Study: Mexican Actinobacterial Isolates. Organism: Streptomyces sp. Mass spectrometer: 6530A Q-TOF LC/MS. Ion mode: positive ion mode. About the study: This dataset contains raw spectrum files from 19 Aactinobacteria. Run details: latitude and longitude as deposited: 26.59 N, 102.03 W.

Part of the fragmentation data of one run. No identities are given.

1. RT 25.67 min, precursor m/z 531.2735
57.0316 | 70; 69.0340 | 70; 71.0878 | 77; 91.0526 | 109; 97.0271 | 119
107.0838 | 36; 119.0852 | 999; 133.0624 | 191; 133.0934 | 107

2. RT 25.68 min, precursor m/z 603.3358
55.0650 | 80; 67.0564 | 169; 81.0695 | 293; 83.0876 | 128; 97.0966 | 459
111.0446 | 237; 111.0741 | 98; 143.1026 | 45; 153.0869 | 186; 167.1089 | 151
168.0983 | 40; 171.1215 | 368; 227.1259 | 999; 227.9884 | 61; 230.9845 | 53
245.1317 | 224; 305.1728 | 143; 347.2286 | 91

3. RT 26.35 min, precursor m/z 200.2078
53.0362 | 951; 83.0882 | 508; 102.0944 | 999; 159.1208 | 329; 164.0612 | 156

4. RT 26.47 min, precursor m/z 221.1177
57.0695 | 664; 105.0667 | 99; 105.0881 | 41; 111.0393 | 135; 133.0959 | 296
135.0750 | 271; 137.0589 | 816; 138.1126 | 57; 151.0740 | 648; 152.0846 | 132
165.0525 | 672; 175.1138 | 933; 193.8449 | 69; 221.1138 | 999

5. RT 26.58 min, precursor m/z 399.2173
67.0492 | 53; 74.0912 | 311; 107.0790 | 44; 119.0864 | 999; 133.0665 | 598
135.0750 | 134; 273.0745 | 94

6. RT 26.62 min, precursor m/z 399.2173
55.0533 | 164; 107.0840 | 129; 119.0875 | 999; 131.0694 | 70

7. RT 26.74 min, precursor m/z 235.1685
57.0707 | 383; 123.0406 | 31; 179.1016 | 323; 219.1275 | 91; 235.1648 | 999

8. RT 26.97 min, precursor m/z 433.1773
57.0327 | 21; 69.0338 | 92; 79.0544 | 105; 90.9915 | 42; 91.0597 | 92
94.0730 | 20; 119.0856 | 999; 320.0596 | 159

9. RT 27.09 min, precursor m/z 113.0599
113.0610 | 999

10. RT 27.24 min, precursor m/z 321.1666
57.0699 | 999; 57.9835 | 30; 72.0360 | 37; 100.0769 | 356; 121.0116 | 201
123.0076 | 81; 151.1093 | 63; 156.1364 | 276; 203.0875 | 97; 204.0876 | 28

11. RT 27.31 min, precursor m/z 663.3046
57.0731 | 225; 83.0876 | 111; 87.0402 | 80; 100.0736 | 53; 156.1338 | 51
205.0714 | 76; 248.2015 | 47; 343.1458 | 999; 388.0288 | 34; 388.0827 | 53

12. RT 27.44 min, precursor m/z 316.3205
57.0699 | 501; 72.0812 | 164; 255.2198 | 98; 316.3212 | 999

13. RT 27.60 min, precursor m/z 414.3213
85.0967 | 767; 86.0937 | 153; 89.0575 | 999; 120.8826 | 141; 135.1180 | 72
165.0884 | 161; 271.1524 | 533

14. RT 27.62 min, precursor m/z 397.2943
57.0681 | 352; 93.0676 | 390; 121.0670 | 999; 132.1025 | 138; 329.2298 | 41

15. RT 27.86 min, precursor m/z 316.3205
70.0639 | 262; 88.0765 | 190; 97.0990 | 314; 106.0819 | 236; 316.3249 | 999

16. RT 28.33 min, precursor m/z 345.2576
57.0708 | 999; 57.0975 | 292; 156.1482 | 353

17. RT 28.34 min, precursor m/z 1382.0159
85.1059 | 188; 93.0681 | 202; 95.0848 | 277; 97.0982 | 192; 109.1001 | 539
123.1147 | 283; 179.0578 | 84; 221.2293 | 109; 233.2132 | 173; 360.8003 | 40
537.4663 | 371; 538.4893 | 130; 539.5901 | 54; 550.4918 | 35; 551.5188 | 69
563.4941 | 999; 563.6420 | 47; 565.3481 | 59; 566.4492 | 47; 577.4902 | 151

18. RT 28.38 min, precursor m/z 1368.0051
67.0575 | 309; 69.0684 | 210; 81.0684 | 140; 83.0842 | 49; 95.0881 | 255
109.0982 | 496; 238.1754 | 35; 251.2343 | 222; 281.2609 | 112; 327.2803 | 212
535.4596 | 44; 537.5112 | 598; 537.7767 | 35; 549.4774 | 999; 550.2145 | 128
577.5027 | 70; 1310.4001 | 115

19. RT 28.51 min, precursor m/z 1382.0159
81.0758 | 436; 83.0846 | 119; 95.0803 | 82; 96.0900 | 659; 137.1284 | 506
151.1449 | 102; 294.2806 | 112; 313.2630 | 189; 313.8833 | 44; 318.0068 | 84
537.4950 | 702; 549.4865 | 999; 722.4479 | 238

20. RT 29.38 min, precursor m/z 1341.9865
57.0729 | 175; 67.0534 | 277; 71.0875 | 317; 81.0655 | 262; 83.0842 | 175
83.9487 | 138; 95.0803 | 329; 97.1042 | 68; 109.1012 | 371; 123.1169 | 999
137.1295 | 337; 223.2470 | 287; 299.2534 | 157; 313.2731 | 322; 494.9914 | 83
519.5477 | 46; 523.4498 | 148; 532.5638 | 65; 537.4985 | 194; 539.1436 | 154
551.4985 | 68; 619.4248 | 103

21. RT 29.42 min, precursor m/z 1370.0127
81.0688 | 612; 83.0819 | 528; 85.1057 | 372; 95.0851 | 488; 109.0943 | 77
111.1128 | 293; 121.1017 | 117; 137.1235 | 320; 282.2764 | 168; 283.2962 | 169
296.8501 | 59; 299.2579 | 457; 523.4745 | 277; 535.4748 | 94; 536.5245 | 111
537.4927 | 999; 538.4943 | 184; 539.1164 | 139; 550.5162 | 205; 551.5004 | 822
563.4974 | 499; 1039.9672 | 174; 1308.8507 | 53

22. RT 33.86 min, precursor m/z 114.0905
58.0294 | 448; 73.0626 | 999; 99.0689 | 61

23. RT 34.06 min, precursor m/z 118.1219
72.0797 | 233; 100.0764 | 172; 100.1097 | 625; 118.1203 | 999

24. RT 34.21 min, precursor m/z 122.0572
80.0457 | 999; 103.9521 | 47; 122.0542 | 640

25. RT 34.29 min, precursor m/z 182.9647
96.9331 | 159; 97.9442 | 999; 99.5871 | 36; 137.9668 | 758

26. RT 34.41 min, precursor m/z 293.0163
93.0673 | 536; 93.1155 | 50; 102.0895 | 999; 128.1148 | 381; 166.0794 | 213
211.9907 | 233; 216.1134 | 281; 253.1559 | 730

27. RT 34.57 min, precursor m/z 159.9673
56.9445 | 145; 70.9595 | 35; 72.9363 | 134; 97.9671 | 999; 100.9306 | 79
113.9616 | 83; 141.0004 | 20

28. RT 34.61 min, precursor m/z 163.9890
72.9360 | 49; 81.9360 | 41; 95.9521 | 999; 96.0404 | 35; 96.1015 | 32
97.9512 | 307; 97.9905 | 24; 101.9628 | 312; 122.9600 | 182

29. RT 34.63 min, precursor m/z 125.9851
52.2701 | 167; 81.9350 | 42; 84.9595 | 999; 89.9351 | 143

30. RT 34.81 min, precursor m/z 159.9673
55.9346 | 72; 56.9421 | 190; 81.0706 | 64; 97.9675 | 999; 98.9629 | 108
100.9314 | 30; 101.9407 | 55; 115.9798 | 70

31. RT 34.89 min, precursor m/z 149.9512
108.9600 | 154; 113.9603 | 999; 130.9608 | 452

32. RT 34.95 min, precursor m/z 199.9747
55.9326 | 80; 96.9728 | 289; 112.9524 | 999; 114.0709 | 54

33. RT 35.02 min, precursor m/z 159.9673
56.9426 | 684; 72.9363 | 97; 96.9348 | 103; 97.9669 | 999; 100.9315 | 826
113.9614 | 55

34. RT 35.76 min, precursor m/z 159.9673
55.9347 | 216; 56.9406 | 170; 57.0674 | 29; 72.9354 | 447; 97.9687 | 999
100.9269 | 124; 113.9650 | 308

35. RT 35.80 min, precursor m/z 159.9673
56.9444 | 425; 72.9368 | 107; 97.9678 | 999; 100.9315 | 126; 113.9592 | 76

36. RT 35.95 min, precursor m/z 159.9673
56.9417 | 823; 97.9673 | 999; 100.9302 | 189; 104.0071 | 363; 113.9588 | 133
135.0028 | 46

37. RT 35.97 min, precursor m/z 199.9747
72.9329 | 63; 96.9548 | 46; 97.9698 | 118; 111.1088 | 138; 112.9545 | 999
128.9507 | 58

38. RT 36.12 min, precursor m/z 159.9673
56.9419 | 183; 72.0454 | 341; 97.9684 | 999; 98.0918 | 39; 100.9306 | 106
113.9653 | 127; 141.9613 | 58

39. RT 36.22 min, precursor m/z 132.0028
72.9341 | 119; 72.9541 | 73; 90.9022 | 999; 113.9631 | 373

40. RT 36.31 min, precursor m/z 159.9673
56.9429 | 104; 96.9354 | 152; 97.9426 | 141; 97.9687 | 999; 100.9380 | 260
120.9585 | 40
